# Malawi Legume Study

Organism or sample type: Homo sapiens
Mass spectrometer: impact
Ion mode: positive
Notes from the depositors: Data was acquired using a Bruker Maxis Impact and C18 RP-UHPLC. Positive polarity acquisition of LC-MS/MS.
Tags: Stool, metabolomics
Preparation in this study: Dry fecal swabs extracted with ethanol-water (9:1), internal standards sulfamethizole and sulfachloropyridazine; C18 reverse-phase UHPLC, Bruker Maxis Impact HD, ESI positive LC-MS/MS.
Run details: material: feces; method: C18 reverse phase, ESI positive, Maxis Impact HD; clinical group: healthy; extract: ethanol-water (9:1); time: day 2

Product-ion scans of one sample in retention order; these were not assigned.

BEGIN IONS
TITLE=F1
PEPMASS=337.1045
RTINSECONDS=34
114.0594 7
120.0798 5
127.0329 4
138.1015 5
140.0699 5
159.0697 17
176.9416 4
177.9603 6
178.9271 5
181.9961 9
182.0866 5
199.1055 3
203.0473 3
206.0748 3
212.0318 6
216.1559 7
218.0804 5
239.0957 13
246.9617 4
257.0526 7
261.0512 9
266.0888 4
284.9305 5
285.9346 5
293.1284 5
305.2138 3
313.2057 6
319.0017 3
319.2871 4
320.1404 4
333.1510 4
337.1073 100
END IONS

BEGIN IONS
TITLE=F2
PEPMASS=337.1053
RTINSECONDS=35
86.0958 6
118.0870 6
123.0454 5
147.0437 3
147.1152 6
166.0852 3
168.0777 3
175.1202 6
217.0669 4
224.0657 5
231.0516 7
233.0702 5
237.1284 4
267.1240 5
276.8543 3
278.1452 11
280.1157 5
306.9094 3
307.9490 4
313.9776 3
319.0946 4
335.1785 4
337.1029 100
END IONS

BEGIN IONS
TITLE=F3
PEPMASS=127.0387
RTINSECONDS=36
84.0465 4
84.9596 25
86.9685 5
88.0203 5
102.9689 3
109.0684 6
114.9730 3
122.0366 6
127.0393 100
END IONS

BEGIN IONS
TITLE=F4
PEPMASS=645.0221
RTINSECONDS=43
163.0289 23
256.8668 27
273.0872 21
358.9305 19
365.7892 33
369.8231 30
379.4477 30
384.9751 30
402.8179 21
406.4572 21
415.2332 35
420.4567 40
428.4471 29
432.9715 38
433.4496 42
439.4545 29
443.3694 36
464.9583 33
471.0469 26
486.2643 38
514.0424 37
521.3961 92
529.4794 35
530.0425 20
533.1268 20
552.8361 30
561.7204 27
563.8793 21
570.6062 33
583.1290 42
615.5556 19
622.0358 19
623.0320 20
639.8550 25
645.0168 100
END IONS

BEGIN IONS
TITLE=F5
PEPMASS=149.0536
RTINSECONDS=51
105.0257 100
105.9603 25
107.9354 26
122.0235 67
130.0081 29
130.9309 30
132.0000 33
END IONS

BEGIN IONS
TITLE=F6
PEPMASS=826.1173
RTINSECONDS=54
182.1040 5
188.0708 29
189.0681 5
205.0597 8
205.0962 13
206.0988 15
245.9368 5
271.0059 5
290.9771 5
318.8892 7
333.9232 7
345.7827 6
351.9143 5
416.9095 6
420.5115 5
424.2885 5
437.6755 6
455.0937 8
490.8913 6
524.4747 6
528.0101 5
539.2951 6
540.0223 7
558.0101 6
566.0441 5
573.0596 5
598.5484 6
601.3893 5
605.9086 5
622.0298 100
623.0294 15
643.9962 9
644.0238 8
659.0682 6
752.0352 5
792.5110 8
END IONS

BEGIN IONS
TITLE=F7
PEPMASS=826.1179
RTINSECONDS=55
97.0281 3
146.0585 9
188.0699 32
203.0510 9
205.0956 44
206.0977 4
243.9401 4
249.0633 3
269.9426 5
274.9325 4
289.9193 3
305.9598 5
332.8966 3
337.1154 4
344.8480 5
393.9739 4
423.9497 6
475.9945 9
477.9786 6
492.0844 4
523.9872 5
540.0017 9
558.0200 5
560.9760 5
586.2082 4
599.4697 4
621.9145 6
622.0289 100
623.0326 21
644.0170 7
660.8884 4
669.0919 6
686.0271 4
686.5271 5
690.9604 4
822.0167 5
END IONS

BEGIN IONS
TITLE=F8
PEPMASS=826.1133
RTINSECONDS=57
146.0618 5
188.0678 12
189.0700 4
203.0508 7
205.0983 23
206.0967 10
268.9341 3
290.9290 5
331.9591 3
334.9339 4
350.9578 2
394.0414 2
401.4940 2
413.9582 3
413.9805 2
456.0043 2
470.4096 2
475.0324 2
477.9873 7
478.9630 2
483.1624 2
540.0034 9
558.0107 3
622.0303 100
623.0261 14
624.0517 2
627.4532 2
633.0751 2
651.4527 3
662.8071 3
END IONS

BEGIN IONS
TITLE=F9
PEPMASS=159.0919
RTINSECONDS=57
86.0946 6
97.9689 7
100.0212 10
100.9438 6
106.9915 11
114.0916 30
114.9726 13
116.0490 7
117.9308 7
118.0864 14
119.9749 8
125.0035 22
126.0055 6
130.0689 5
131.9711 12
132.0483 5
132.0770 28
132.9801 6
135.0088 5
135.9901 9
140.0376 7
140.1106 8
141.0908 5
141.9534 6
142.0906 8
152.9987 8
154.9926 6
155.0518 7
159.0897 100
END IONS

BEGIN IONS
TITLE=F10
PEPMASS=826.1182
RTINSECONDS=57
146.0614 6
170.0612 2
185.9483 3
188.0717 28
189.0621 4
203.0518 6
205.0981 36
206.0984 7
248.9182 3
248.9819 2
266.9240 5
290.9294 2
314.9462 2
331.9515 3
339.2317 2
351.9615 5
393.9712 3
456.0205 2
476.0025 6
477.9869 4
485.9976 2
533.5814 2
540.0029 7
558.0004 4
565.1471 3
570.7947 2
622.0295 100
623.0278 10
624.0273 3
630.4040 3
638.5909 2
643.9949 3
692.1437 4
729.0242 2
773.9774 2
END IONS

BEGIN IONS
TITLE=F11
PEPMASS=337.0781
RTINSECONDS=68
129.0061 56
130.0576 42
159.0319 34
161.1302 28
189.0013 34
202.9959 30
210.8867 24
217.0920 25
225.0266 32
231.9841 62
242.9248 27
273.1123 28
279.0480 24
285.0269 34
295.9408 42
302.1144 28
303.0026 41
308.0203 30
319.1336 30
320.1344 100
330.2395 37
335.1693 39
END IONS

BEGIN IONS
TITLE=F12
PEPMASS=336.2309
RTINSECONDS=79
100.0766 100
133.0502 24
138.0349 32
186.9244 35
190.0334 32
194.9169 29
196.0969 28
203.0647 37
217.1056 24
220.0039 24
220.1415 80
234.9308 23
237.2487 25
247.9174 21
252.8714 31
258.9434 24
278.8994 37
278.9804 39
286.1294 27
288.9877 27
289.6846 28
291.1242 28
314.8933 24
316.9830 44
319.1964 23
331.2135 28
332.2213 27
332.9919 25
334.2057 25
END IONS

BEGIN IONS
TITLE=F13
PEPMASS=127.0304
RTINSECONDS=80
84.9579 100
85.9646 25
97.0290 31
99.0210 30
102.0266 26
102.9694 36
107.0088 21
109.0281 18
110.0615 19
110.9729 20
114.0430 29
125.0336 19
END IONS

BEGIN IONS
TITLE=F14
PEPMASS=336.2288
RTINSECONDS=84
107.0504 11
114.0828 9
121.0654 6
149.0595 9
171.1199 6
171.1457 11
185.9093 9
206.1182 34
207.1243 5
223.9636 5
271.7650 10
286.1655 7
286.9226 5
317.1960 7
331.2157 8
334.2141 8
336.2250 100
END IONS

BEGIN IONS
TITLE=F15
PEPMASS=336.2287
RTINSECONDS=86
86.0951 4
99.0942 3
100.0736 22
108.0512 3
109.1014 3
117.1044 3
140.0683 5
151.0395 4
175.0281 4
178.0723 4
200.9366 4
206.1189 11
207.1186 3
208.0438 5
215.0141 6
220.1277 5
232.0505 3
240.0486 4
249.1311 8
252.9279 5
257.0328 4
263.9684 3
278.1504 3
301.0033 5
301.9202 4
302.2001 5
313.2072 4
327.9358 3
329.9484 3
336.2251 100
END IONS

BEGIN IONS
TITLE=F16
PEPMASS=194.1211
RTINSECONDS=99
89.0602 25
133.0854 21
135.0439 100
136.0419 25
136.9312 21
144.0483 15
162.0534 38
163.0551 18
166.9138 31
167.9534 22
169.9597 17
170.9735 15
171.0380 25
189.0431 35
END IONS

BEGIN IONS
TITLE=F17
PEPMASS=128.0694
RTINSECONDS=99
78.9994 64
82.0676 71
83.0846 44
98.9655 41
116.0329 68
116.9865 31
128.0728 100
END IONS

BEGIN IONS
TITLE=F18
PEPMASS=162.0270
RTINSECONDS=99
116.0500 69
117.0546 49
117.9789 49
133.0475 59
134.0606 100
139.9840 65
151.1074 43
END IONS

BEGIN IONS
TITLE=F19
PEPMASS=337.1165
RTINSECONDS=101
86.0884 40
111.1193 48
114.0529 46
129.0458 29
130.0673 55
154.0009 38
171.0067 35
179.9324 40
206.1228 100
213.9229 38
250.0254 38
266.9340 35
277.1906 25
282.0287 29
286.9500 25
291.0771 34
294.9125 31
295.0352 35
299.1585 29
300.0459 29
310.8850 26
314.2116 26
316.0219 38
334.2112 34
END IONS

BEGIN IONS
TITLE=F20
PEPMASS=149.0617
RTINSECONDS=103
78.9952 9
84.0449 7
89.0211 10
92.0491 11
105.0449 13
122.0213 12
127.0083 8
131.9983 9
149.0600 100
END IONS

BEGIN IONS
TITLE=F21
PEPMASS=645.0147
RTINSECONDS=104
220.9340 28
228.9066 35
271.9221 37
274.0393 35
322.9038 32
329.1851 24
342.8480 27
350.9168 25
355.9304 21
359.2379 31
380.9499 28
384.4451 33
391.2369 28
429.4537 28
467.0663 52
469.4772 31
477.9630 24
483.9477 40
485.0795 23
497.3825 41
509.0862 29
510.9114 40
510.9836 49
524.0031 43
530.7371 49
540.9322 40
547.9344 28
565.2194 28
622.0161 25
632.1198 28
642.3502 24
643.5126 29
645.0101 100
END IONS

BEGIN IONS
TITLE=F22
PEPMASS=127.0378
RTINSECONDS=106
84.0458 5
84.9572 26
108.0469 12
110.9759 6
111.0559 4
120.9791 4
122.0482 7
127.0381 100
END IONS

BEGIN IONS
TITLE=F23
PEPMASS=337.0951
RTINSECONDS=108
75.0428 41
121.0556 61
121.0733 61
166.0384 61
173.1302 39
189.0084 75
219.1451 64
221.1889 61
237.0030 73
249.0305 36
252.0104 48
260.9504 68
263.0349 68
263.1050 39
263.1208 45
276.9770 57
279.1322 48
286.9362 77
306.9017 100
308.9133 75
315.1217 52
316.0113 43
320.9980 43
333.9424 59
END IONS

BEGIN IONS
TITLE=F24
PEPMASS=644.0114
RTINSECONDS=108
140.9702 2
194.9919 3
276.8816 2
321.9619 3
329.2048 2
343.9782 3
347.9079 3
349.1799 3
405.0632 3
406.8387 2
408.0370 2
422.9315 3
431.5003 3
444.9863 2
447.7985 2
449.7168 2
456.8345 2
461.8683 2
468.1332 3
470.0147 2
491.2183 3
506.6614 2
508.5350 2
517.1031 2
519.9052 3
521.0088 2
521.5456 2
536.1218 3
558.0433 3
561.8918 3
585.1169 2
602.0323 4
615.0931 4
637.9630 2
640.9969 4
644.0134 100
END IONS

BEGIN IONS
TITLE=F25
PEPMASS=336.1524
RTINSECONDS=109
146.8581 11
148.0062 13
148.8837 16
155.0884 11
160.9814 19
164.0316 11
194.1036 12
195.1023 11
196.9205 16
197.0791 17
198.0133 19
206.1257 13
218.0776 17
220.0211 15
230.9365 13
233.0429 11
246.0303 19
270.2103 13
279.0620 11
287.0476 13
313.8431 11
314.9245 17
319.0397 15
321.0491 18
323.0982 13
329.0864 11
331.2134 45
334.1759 17
336.1510 100
END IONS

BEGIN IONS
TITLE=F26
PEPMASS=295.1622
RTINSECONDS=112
95.0065 10
109.0989 7
119.0489 10
136.0753 100
136.1626 9
138.0547 12
138.0788 8
149.0193 10
150.0760 12
159.0047 10
165.9960 7
174.9879 8
176.0971 18
178.1749 8
188.0614 10
189.0417 5
197.0897 9
236.1257 11
248.1642 6
249.1658 11
250.1432 12
253.8137 8
255.0361 9
259.1598 10
266.9253 6
274.1472 9
277.1839 7
278.1917 6
282.1707 8
283.0853 9
293.1431 8
295.1612 15
END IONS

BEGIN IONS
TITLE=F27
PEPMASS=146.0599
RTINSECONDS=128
83.0547 16
84.9591 5
104.0072 8
110.0636 5
117.0041 10
118.0564 19
122.0168 18
123.0786 7
128.0493 19
129.0522 5
146.0623 100
END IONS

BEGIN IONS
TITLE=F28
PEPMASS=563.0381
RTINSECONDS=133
140.0658 3
156.0209 5
164.9822 4
185.0504 5
187.1401 5
190.1002 3
220.9734 4
261.8745 3
271.0284 10
273.0258 5
277.1955 4
293.0132 100
294.0190 20
295.0152 17
311.0236 10
324.0063 3
343.3987 4
344.9682 3
344.9995 3
352.1465 3
359.2285 4
363.0101 5
411.9902 3
413.0555 4
439.1870 5
442.9890 3
465.0801 5
467.1431 3
481.9122 3
486.2719 6
487.5201 4
500.3435 5
519.0488 4
532.1678 5
537.0460 4
543.1778 4
END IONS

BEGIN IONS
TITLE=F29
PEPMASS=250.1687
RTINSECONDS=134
107.0483 100
108.0479 5
112.1111 12
119.0496 5
129.1410 18
130.1335 4
136.0065 4
138.0630 4
147.0423 17
153.9699 5
161.0141 4
161.0978 8
176.1387 17
191.0377 4
195.1088 5
198.9964 6
203.2203 6
204.0175 7
205.0110 4
206.1203 43
207.1181 10
208.0027 3
219.0122 5
235.1486 5
246.9235 4
250.1675 18
END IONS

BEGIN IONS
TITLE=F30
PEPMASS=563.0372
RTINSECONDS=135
127.0505 7
159.1146 6
175.0139 6
183.1039 5
206.1192 13
209.9413 6
216.0066 7
266.0311 7
271.0278 17
293.0114 100
294.0213 15
295.0029 11
311.0262 12
331.9492 6
332.8712 5
334.9946 5
344.9996 12
363.0201 6
367.6788 8
401.0170 5
412.1837 6
421.4991 9
427.4940 6
434.9782 5
445.1264 6
446.0808 8
456.0742 6
456.2231 6
476.0056 5
482.8476 5
487.8974 6
489.0468 6
494.9405 6
500.3249 7
534.6082 6
553.9765 6
END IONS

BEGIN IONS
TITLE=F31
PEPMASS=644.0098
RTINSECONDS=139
129.1017 5
183.0376 5
205.0577 6
206.1145 6
207.0478 8
231.9627 9
291.0581 8
337.3659 5
341.2239 6
346.2196 5
354.8839 6
383.0603 7
388.8090 5
391.1270 5
409.4915 8
433.9702 6
451.8521 8
455.9931 5
460.3203 13
486.9098 8
511.1425 5
513.5166 5
534.6874 7
538.9904 5
539.9965 8
557.7973 6
563.9899 5
567.5753 7
570.9859 6
579.0082 6
581.9706 6
599.2383 5
609.6779 6
637.7884 8
638.3244 6
644.0082 100
END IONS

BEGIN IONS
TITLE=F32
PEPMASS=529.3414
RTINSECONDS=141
137.0617 12
148.0684 8
179.0698 7
187.1038 7
206.0336 11
206.1157 37
207.1191 18
217.0396 7
236.1294 55
237.1266 11
251.0612 8
269.1242 11
277.1848 40
283.1275 10
291.1144 12
307.2022 27
308.1983 16
331.0235 8
365.1052 9
369.0251 8
385.0204 9
385.8634 7
387.0471 8
397.8277 8
431.8866 9
437.0840 7
448.4525 9
451.5512 9
476.0820 12
478.7223 12
481.1024 8
488.5154 8
493.4001 9
526.3103 11
526.9740 7
529.3419 100
END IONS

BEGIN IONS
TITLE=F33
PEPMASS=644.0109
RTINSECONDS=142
164.9806 7
200.1398 6
224.9702 6
245.1013 6
246.9166 7
258.0343 9
272.2730 7
277.1774 13
302.8992 6
325.0642 6
327.9300 9
338.1117 7
357.0751 7
370.9801 7
380.7117 6
392.4725 6
398.8982 9
411.0149 6
412.9812 7
466.6912 7
468.4879 6
470.8798 8
512.9614 10
513.1837 10
518.7864 6
528.3959 6
534.4874 6
551.1384 10
582.0186 7
587.1572 6
602.0041 6
616.5392 6
641.3152 7
641.3473 9
642.2373 10
644.0104 100
END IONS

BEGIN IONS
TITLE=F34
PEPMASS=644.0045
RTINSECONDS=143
137.0726 5
219.9413 5
251.0747 9
256.8840 6
283.9477 8
299.9546 9
336.2235 5
337.4034 5
340.1622 7
346.0486 5
356.9224 5
361.0259 6
374.9353 5
378.8851 6
405.7879 7
411.0014 6
415.0978 6
428.3818 10
435.1411 5
451.9519 6
472.9485 6
488.9039 6
491.0390 8
491.3765 6
493.2871 5
506.9004 5
509.3827 8
531.0438 6
533.9674 6
539.0309 9
549.1877 8
552.9946 5
602.0161 16
622.5922 7
639.1863 6
644.0090 100
END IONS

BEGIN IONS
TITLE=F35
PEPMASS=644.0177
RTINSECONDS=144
153.0534 6
162.0622 8
240.1006 8
265.1194 9
267.7062 8
285.0770 7
313.1928 6
322.8936 6
323.1463 9
330.7390 14
379.1313 7
381.1451 8
394.9373 7
419.4433 7
428.0347 6
444.3868 6
448.8914 6
452.4300 7
463.9468 6
470.0697 7
479.9881 8
496.0059 6
519.6541 7
531.2427 10
539.9403 11
542.0027 8
563.3282 7
578.0210 7
579.4406 6
601.9664 7
602.0229 9
621.9174 9
622.0212 6
636.4484 8
639.9718 6
644.0109 100
END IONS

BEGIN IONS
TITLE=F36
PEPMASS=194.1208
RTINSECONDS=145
121.0632 7
124.0751 11
132.0805 9
135.0429 13
136.0075 9
136.0625 6
160.0752 6
161.0651 5
171.0873 6
177.1011 8
188.9772 9
194.1171 100
END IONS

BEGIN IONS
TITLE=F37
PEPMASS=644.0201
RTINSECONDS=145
108.0555 43
110.0537 60
129.0633 81
160.0626 47
187.1026 42
293.1898 58
298.2119 36
302.2905 64
321.9377 36
330.9224 47
349.0235 74
353.9803 58
366.1471 43
374.8796 38
377.0499 43
393.9850 40
402.9945 45
436.0947 49
445.9968 47
446.3390 100
465.3671 47
467.0018 40
471.4800 64
473.5183 47
484.8875 51
486.1733 57
502.0064 42
511.7369 51
521.9345 45
525.2057 43
525.4802 42
526.9572 43
548.1639 38
568.9369 38
574.9481 38
591.5115 58
END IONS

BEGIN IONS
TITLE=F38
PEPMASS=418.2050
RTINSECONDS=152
81.0679 3
86.0932 3
89.1005 3
123.0437 41
124.0428 5
127.0726 3
154.0961 3
165.0554 28
166.0559 5
194.0838 4
195.0908 4
197.0092 3
198.9778 3
216.8769 3
217.0438 3
226.1447 3
235.1434 5
236.0976 7
236.1293 100
237.1282 24
238.1274 8
253.0927 3
253.1567 86
254.1570 13
255.1456 3
329.0544 5
342.0914 3
348.0008 3
348.9964 3
351.0625 3
367.0704 4
370.0848 3
375.1490 5
383.0042 4
392.1755 3
418.2077 42
END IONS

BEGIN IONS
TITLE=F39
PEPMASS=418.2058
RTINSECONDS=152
123.0440 57
137.0577 8
140.0800 5
147.1164 4
148.0634 4
165.0275 7
165.0553 17
199.0825 3
231.1672 3
233.0608 3
235.1417 3
236.0459 4
236.1265 100
237.1323 6
247.0515 3
253.1535 100
254.1574 13
265.0551 4
284.1332 3
285.1841 6
306.8430 3
320.0322 4
326.2135 3
329.0609 9
330.0756 3
331.0824 3
338.9766 4
360.0749 3
367.0701 3
382.9683 3
397.9961 4
398.0841 5
399.0959 7
416.1869 4
416.4608 3
418.2072 51
END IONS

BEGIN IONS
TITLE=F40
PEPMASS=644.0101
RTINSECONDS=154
80.9371 8
128.9950 8
182.0897 6
206.0821 8
206.1206 12
216.1192 7
235.0594 9
289.9247 6
296.1265 7
324.8866 7
361.0633 7
385.8839 9
390.3554 6
395.0516 6
401.2831 6
406.0929 8
426.8390 7
435.0804 5
442.9893 8
450.9203 6
454.3600 9
475.1519 6
491.1649 7
492.7870 5
499.0377 8
520.5372 7
524.7733 6
526.8083 8
540.0068 6
571.1877 6
588.9968 8
601.6774 10
618.9745 8
628.3682 7
641.0132 13
644.0095 100
END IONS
